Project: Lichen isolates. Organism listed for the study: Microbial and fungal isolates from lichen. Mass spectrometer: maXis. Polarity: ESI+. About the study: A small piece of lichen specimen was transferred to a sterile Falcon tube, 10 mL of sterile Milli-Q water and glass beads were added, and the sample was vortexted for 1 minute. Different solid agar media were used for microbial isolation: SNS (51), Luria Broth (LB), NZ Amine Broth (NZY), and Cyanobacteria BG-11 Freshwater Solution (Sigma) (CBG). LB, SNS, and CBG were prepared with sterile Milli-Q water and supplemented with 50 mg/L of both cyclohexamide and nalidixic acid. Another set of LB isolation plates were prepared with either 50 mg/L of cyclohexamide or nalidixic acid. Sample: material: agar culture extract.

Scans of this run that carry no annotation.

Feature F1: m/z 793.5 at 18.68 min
above 10% of base peak at m/z 135.0, 178.0, 236.2, 375.3, 713.2, 727.5, 755.0, 791.7, 793.5, 793.7.
below 10% at m/z 229.9, 250.2, 251.2, 252.9, 301.2, 304.3, 305.2, 347.1, 364.2, 365.0, 379.3, 384.4, 408.3, 426.2, 535.3, 664.7, 773.4, 789.7.

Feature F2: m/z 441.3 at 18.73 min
above 10% of base peak at m/z 441.3.
below 10% at m/z 105.1, 112.2, 151.0, 200.9, 227.0, 238.9, 242.2, 267.1, 271.1, 288.4, 296.2, 305.0, 315.1, 339.2, 353.8, 371.2, 375.3, 377.2, 385.3, 413.5, 421.4, 438.2, 438.3, 438.4, 439.2, 441.1, 441.2.

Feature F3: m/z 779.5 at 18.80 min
above 10% of base peak at m/z 159.0, 226.9, 441.3, 641.2, 777.6, 779.2, 779.5.
below 10% at m/z 49.8, 118.1, 130.0, 184.1, 217.1, 218.3, 294.9, 357.2, 387.2, 437.2, 438.2, 447.9, 459.3, 463.9, 476.2, 504.3, 545.4, 573.2, 605.9, 622.9, 752.1.

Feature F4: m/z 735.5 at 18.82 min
above 10% of base peak at m/z 226.9, 735.5.
below 10% at m/z 94.1, 110.7, 135.0, 159.0, 184.9, 219.2, 259.7, 294.9, 307.3, 362.9, 397.2, 430.9, 441.3, 532.2, 585.2, 599.2, 602.9, 603.0, 634.9, 667.2, 668.1, 678.5, 683.4, 714.6, 716.7, 733.6.

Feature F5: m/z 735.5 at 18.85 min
above 10% of base peak at m/z 227.0, 599.2, 735.5.
below 10% at m/z 88.9, 159.0, 218.9, 228.0, 230.1, 266.0, 316.5, 321.2, 325.3, 327.2, 330.2, 362.9, 453.2, 455.3, 461.1, 465.2, 465.2, 498.9, 687.4, 689.5, 691.5, 702.0, 733.5, 735.2, 735.7.

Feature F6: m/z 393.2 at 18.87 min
above 10% of base peak at m/z 393.2, 393.3.
below 10% at m/z 121.0, 135.1, 174.1, 175.6, 183.5, 184.9, 191.5, 257.4, 259.9, 261.1, 298.1, 307.4, 327.2, 328.2, 331.9, 336.2, 346.2, 347.2, 363.6, 373.2, 391.3, 391.3, 393.2.

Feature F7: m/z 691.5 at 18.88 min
above 10% of base peak at m/z 159.0, 691.5.
below 10% at m/z 83.8, 171.1, 177.1, 203.0, 207.0, 209.1, 216.0, 216.9, 219.1, 301.2, 331.1, 337.1, 362.9, 363.0, 385.2, 385.4, 405.8, 487.2, 515.4, 629.5, 655.6, 688.5, 688.6, 689.5, 689.7, 691.6.

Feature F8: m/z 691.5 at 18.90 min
above 10% of base peak at m/z 691.5.
below 10% at m/z 50.1, 81.7, 130.0, 159.0, 227.0, 237.0, 243.0, 265.1, 266.0, 271.1, 380.2, 421.9, 459.9, 472.4, 484.0, 489.9, 575.7, 587.5, 619.4, 622.5, 671.7, 675.0, 687.9, 688.6, 691.4, 691.6, 691.9.

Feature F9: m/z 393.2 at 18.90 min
above 10% of base peak at m/z 393.2.
below 10% at m/z 72.3, 90.1, 159.0, 185.0, 192.6, 193.8, 197.9, 231.2, 258.3, 293.9, 296.4, 303.3, 313.1, 322.9, 327.2, 338.4, 352.7, 362.8, 373.2, 373.3, 383.3, 391.2.

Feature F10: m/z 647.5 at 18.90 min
above 10% of base peak at m/z 226.9, 647.5.
below 10% at m/z 130.0, 143.8, 159.0, 189.1, 198.0, 199.0, 218.1, 251.1, 301.2, 308.0, 336.9, 343.1, 362.9, 370.2, 379.3, 379.9, 430.9, 438.3, 447.9, 563.2, 579.3, 603.0, 613.9, 645.5, 645.5, 647.6.

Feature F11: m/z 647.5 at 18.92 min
above 10% of base peak at m/z 647.5.
below 10% at m/z 130.0, 143.6, 217.1, 227.0, 228.0, 236.1, 336.9, 352.9, 362.9, 401.9, 441.3, 444.9, 446.9, 498.9, 503.6, 509.5, 517.1, 562.0, 565.3, 576.4, 590.8, 597.0, 612.4, 631.9, 638.4, 643.4, 647.6.

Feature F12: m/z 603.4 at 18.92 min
above 10% of base peak at m/z 159.0, 173.1, 227.0, 266.0, 298.0, 362.9, 394.9, 401.9, 603.4.
below 10% at m/z 68.1, 301.2, 316.4, 323.4, 327.0, 428.4, 430.9, 438.2, 455.3, 457.3, 465.3, 467.3, 474.8, 535.9, 537.9, 557.5, 568.9, 601.4, 603.6.

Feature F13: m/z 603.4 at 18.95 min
above 10% of base peak at m/z 173.1, 401.9, 603.4.
below 10% at m/z 116.1, 129.0, 130.0, 166.9, 172.1, 226.9, 264.9, 266.0, 294.9, 295.9, 297.1, 315.3, 329.2, 442.4, 498.9, 516.4, 536.2, 565.0, 569.4, 570.9, 577.3, 584.5, 601.6, 603.3, 603.6.

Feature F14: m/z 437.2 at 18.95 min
above 10% of base peak at m/z 124.5, 175.0, 233.2, 235.1, 264.1, 276.6, 278.5, 297.2, 301.0, 321.3, 357.4, 368.0, 371.2, 377.8, 397.3, 407.1, 408.2, 417.4, 421.4, 435.2, 437.2.
below 10% at m/z 217.1, 251.1, 299.1, 301.2, 387.0, 435.3, 437.4.

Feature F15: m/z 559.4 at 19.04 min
above 10% of base peak at m/z 559.4.
below 10% at m/z 130.0, 171.0, 188.5, 200.8, 227.0, 272.8, 310.1, 320.8, 357.2, 362.9, 372.5, 386.0, 387.2, 389.6, 406.7, 416.5, 420.0, 423.4, 432.4, 465.3, 472.6, 499.3, 546.5, 548.5, 557.4, 559.5, 559.6.

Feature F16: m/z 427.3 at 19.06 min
above 10% of base peak at m/z 226.9, 427.3.
below 10% at m/z 96.7, 108.1, 131.5, 156.2, 159.0, 182.8, 196.2, 201.2, 209.0, 233.2, 237.2, 248.0, 248.8, 270.5, 377.2, 383.2, 386.2, 387.2, 388.5, 391.2, 396.9, 407.3, 408.1, 425.6, 427.5, 427.6.

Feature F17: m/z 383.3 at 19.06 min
above 10% of base peak at m/z 383.3.
below 10% at m/z 45.2, 84.1, 109.1, 136.9, 144.5, 157.1, 161.0, 201.9, 215.1, 267.0, 275.2, 275.7, 287.1, 294.0, 301.3, 302.9, 313.3, 315.3, 315.9, 316.2, 328.4, 331.3, 340.1, 370.5, 381.1, 381.3, 383.2.

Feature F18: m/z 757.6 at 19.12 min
above 10% of base peak at m/z 339.3, 340.3, 441.3, 442.3.
below 10% at m/z 85.5, 115.9, 133.0, 159.7, 193.1, 217.6, 227.0, 257.0, 266.0, 271.8, 316.8, 337.4, 339.4, 361.1, 362.9, 456.3, 465.2, 477.4, 496.3, 512.9, 599.5, 619.0, 669.6, 753.7.

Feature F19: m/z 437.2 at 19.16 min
above 10% of base peak at m/z 126.3, 133.1, 171.0, 193.1, 246.7, 268.2, 285.3, 292.1, 301.3, 314.3, 319.1, 321.3, 357.4, 371.2, 397.2, 413.4, 421.4, 421.4, 422.4, 434.3, 435.2, 437.2, 437.3, 437.4.
below 10% at m/z 233.0, 383.3, 396.1, 437.4.

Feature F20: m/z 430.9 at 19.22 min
above 10% of base peak at m/z 159.0, 227.0, 362.9, 428.3, 428.3, 429.2, 431.3.
below 10% at m/z 79.3, 91.0, 99.2, 133.4, 141.2, 142.1, 148.8, 162.6, 228.0, 284.0, 285.2, 294.9, 311.3, 315.3, 316.2, 329.2, 345.2, 387.3, 427.3, 428.3, 431.2.

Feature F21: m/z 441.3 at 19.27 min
above 10% of base peak at m/z 441.3.
below 10% at m/z 130.0, 159.0, 165.9, 266.0, 271.8, 277.6, 302.1, 308.1, 315.2, 357.2, 371.2, 372.2, 375.3, 391.0, 401.9, 402.8, 404.2, 411.4, 411.5, 413.6, 417.3, 421.4, 428.9, 431.8, 438.3, 439.4, 441.1.

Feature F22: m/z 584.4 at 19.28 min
above 10% of base peak at m/z 108.0, 159.0, 227.0, 311.9, 447.9, 574.4, 582.4, 584.4.
below 10% at m/z 113.4, 158.0, 175.0, 176.0, 199.0, 217.1, 225.1, 270.3, 299.1, 379.9, 441.3, 448.0, 450.4, 453.3, 457.2, 464.9, 519.2, 581.4, 582.4, 584.2.

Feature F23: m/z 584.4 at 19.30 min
above 10% of base peak at m/z 226.9, 584.4.
below 10% at m/z 142.9, 162.4, 164.1, 198.0, 243.9, 261.1, 268.2, 271.0, 294.9, 315.2, 330.2, 362.9, 379.0, 379.9, 416.8, 430.9, 432.9, 447.8, 448.3, 467.2, 541.4, 547.3, 563.3, 573.4, 581.2, 582.0.

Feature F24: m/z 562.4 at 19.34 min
above 10% of base peak at m/z 430.9, 559.4, 559.5, 560.5, 562.4.
below 10% at m/z 139.7, 146.1, 159.0, 177.0, 227.0, 273.2, 294.9, 317.9, 361.7, 375.2, 386.2, 453.0, 558.4, 559.3, 559.9, 560.4, 560.4, 560.7, 562.0, 562.2, 562.3, 562.5, 562.7.

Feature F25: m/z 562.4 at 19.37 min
above 10% of base peak at m/z 227.0, 362.9, 559.4, 559.5, 560.4, 560.5, 562.4.
below 10% at m/z 56.2, 132.3, 157.0, 159.0, 211.1, 232.5, 292.3, 295.0, 362.6, 373.2, 407.7, 429.3, 430.9, 441.3, 496.8, 538.0, 551.4, 551.9, 556.1, 562.3, 562.5.

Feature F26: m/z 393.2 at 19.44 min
above 10% of base peak at m/z 216.0, 393.2.
below 10% at m/z 133.1, 150.1, 167.9, 195.1, 199.1, 318.8, 351.1, 351.9, 355.1, 390.7, 391.2.

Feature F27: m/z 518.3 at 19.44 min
above 10% of base peak at m/z 195.0, 243.9, 515.4, 515.4, 518.3.
below 10% at m/z 130.0, 133.1, 152.3, 157.0, 197.0, 201.0, 261.1, 263.1, 325.3, 337.2, 362.9, 380.9, 396.9, 435.0, 442.1, 451.0, 451.2, 456.8, 514.4, 515.5, 516.3, 516.4, 518.3.

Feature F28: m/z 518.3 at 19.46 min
above 10% of base peak at m/z 227.0, 515.4, 518.3.
below 10% at m/z 104.2, 111.1, 129.0, 159.0, 175.9, 184.9, 195.0, 236.1, 243.9, 246.7, 291.9, 327.0, 331.1, 331.3, 377.3, 385.2, 389.2, 390.5, 447.9, 501.4, 507.3, 515.9, 516.4, 518.5, 518.6.

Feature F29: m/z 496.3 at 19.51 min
above 10% of base peak at m/z 159.0, 227.0, 294.9, 362.9, 430.9, 455.3, 496.3.
below 10% at m/z 104.1, 166.1, 191.1, 217.1, 223.0, 225.9, 274.0, 292.0, 293.0, 339.2, 357.2, 363.9, 373.7, 406.2, 436.4, 441.1, 452.4, 466.1, 494.4, 494.6, 496.5.

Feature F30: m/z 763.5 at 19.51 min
above 10% of base peak at m/z 78.1, 173.0, 202.0, 215.1, 216.9, 227.0, 242.0, 274.2, 362.9, 430.9, 441.3, 483.4, 566.9, 570.3, 695.5, 696.5, 760.5, 763.5.
below 10% at m/z 46.2, 217.9, 350.3, 350.5, 352.9, 405.3, 430.9, 525.3, 690.2, 763.6.

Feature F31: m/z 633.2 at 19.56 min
above 10% of base peak at m/z 159.0, 226.9, 362.9, 430.9, 631.4, 631.6, 633.1, 633.4.
below 10% at m/z 56.4, 70.0, 77.7, 86.6, 143.8, 159.2, 173.1, 216.1, 228.0, 294.9, 303.0, 357.1, 373.1, 460.4, 498.9, 562.4, 574.8, 599.3, 631.1, 631.3.

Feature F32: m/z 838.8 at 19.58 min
above 10% of base peak at m/z 81.9, 83.4, 123.1, 159.0, 173.1, 177.4, 227.0, 228.0, 281.9, 294.9, 323.9, 362.9, 430.9, 489.3, 498.9, 566.9, 567.9, 634.9, 702.9, 770.4, 770.8, 771.8.
below 10% at m/z 266.0, 369.2, 552.8, 568.9, 583.3, 763.0.

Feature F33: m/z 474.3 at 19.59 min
above 10% of base peak at m/z 268.0, 471.3, 472.3, 474.3.
below 10% at m/z 131.0, 159.0, 215.9, 218.1, 223.0, 228.0, 266.3, 272.0, 314.0, 336.9, 337.1, 340.0, 344.8, 371.2, 405.1, 409.2, 430.9, 439.3, 455.3, 457.3, 470.0, 471.3, 472.3, 474.2.

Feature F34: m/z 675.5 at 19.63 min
above 10% of base peak at m/z 137.1, 153.0, 198.0, 200.9, 227.0, 515.9, 640.4, 672.9, 673.6, 675.5, 675.5.
below 10% at m/z 92.1, 94.6, 130.0, 159.0, 216.9, 266.0, 267.4, 317.9, 318.3, 336.9, 379.9, 401.9, 417.2, 639.0, 640.9, 672.6, 673.3.

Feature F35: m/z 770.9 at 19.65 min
above 10% of base peak at m/z 53.7, 116.4, 126.4, 145.3, 159.0, 226.6, 227.0, 229.0, 294.9, 362.9, 392.3, 430.9, 470.0, 498.9, 499.9, 566.9, 634.9, 637.0, 711.1, 768.6.
below 10% at m/z 59.3, 146.1, 329.2, 351.0, 388.8, 567.9, 568.9, 752.6.

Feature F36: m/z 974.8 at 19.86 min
above 10% of base peak at m/z 159.0, 227.0, 362.9, 430.9, 498.9, 566.9, 702.9, 771.9, 838.8, 906.8.
below 10% at m/z 76.9, 120.7, 133.7, 173.1, 219.4, 294.9, 301.6, 315.2, 356.0, 376.2, 420.9, 427.9, 445.2, 624.9, 703.9, 908.3, 938.4, 974.7.

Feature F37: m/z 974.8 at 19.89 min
above 10% of base peak at m/z 159.0, 227.0, 294.9, 362.9, 430.9, 432.9, 498.9, 506.9, 566.9, 702.9, 703.9, 770.9, 838.8, 873.4.
below 10% at m/z 55.9, 216.1, 267.1, 349.2, 351.7, 365.0, 381.9, 395.2, 504.9, 544.3, 558.1, 702.1, 906.8, 973.0.

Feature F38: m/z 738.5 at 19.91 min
above 10% of base peak at m/z 68.9, 155.1, 159.0, 161.4, 226.9, 228.0, 284.0, 294.9, 302.9, 362.9, 430.9, 449.4, 469.9, 537.9, 550.7, 566.9, 634.9, 657.6, 703.0, 734.5, 735.5, 738.5.
below 10% at m/z 320.3, 431.0, 491.9, 669.2, 723.7, 735.1.

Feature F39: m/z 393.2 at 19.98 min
above 10% of base peak at m/z 393.1, 393.2.
below 10% at m/z 123.9, 149.0, 159.0, 216.2, 227.0, 235.5, 243.4, 258.1, 285.0, 293.2, 319.3, 337.5, 341.2, 350.1, 391.2, 391.3, 391.3, 391.5, 393.3.

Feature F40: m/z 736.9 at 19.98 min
above 10% of base peak at m/z 148.1, 159.0, 221.2, 227.0, 228.0, 229.0, 294.9, 362.9, 430.9, 469.9, 498.9, 566.9, 654.1.
below 10% at m/z 91.0, 129.2, 166.8, 179.0, 226.8, 261.7, 265.6, 271.3, 303.1, 327.0, 556.8, 634.9, 659.3, 710.2, 734.5.

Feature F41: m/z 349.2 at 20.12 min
above 10% of base peak at m/z 349.2.
below 10% at m/z 73.2, 98.8, 107.3, 113.8, 125.2, 127.6, 169.8, 170.0, 195.2, 200.0, 207.5, 225.5, 234.0, 237.1, 243.5, 249.2, 301.2, 314.2, 327.9, 331.3, 335.5, 347.2, 347.3, 348.9, 349.1, 349.2, 349.3.
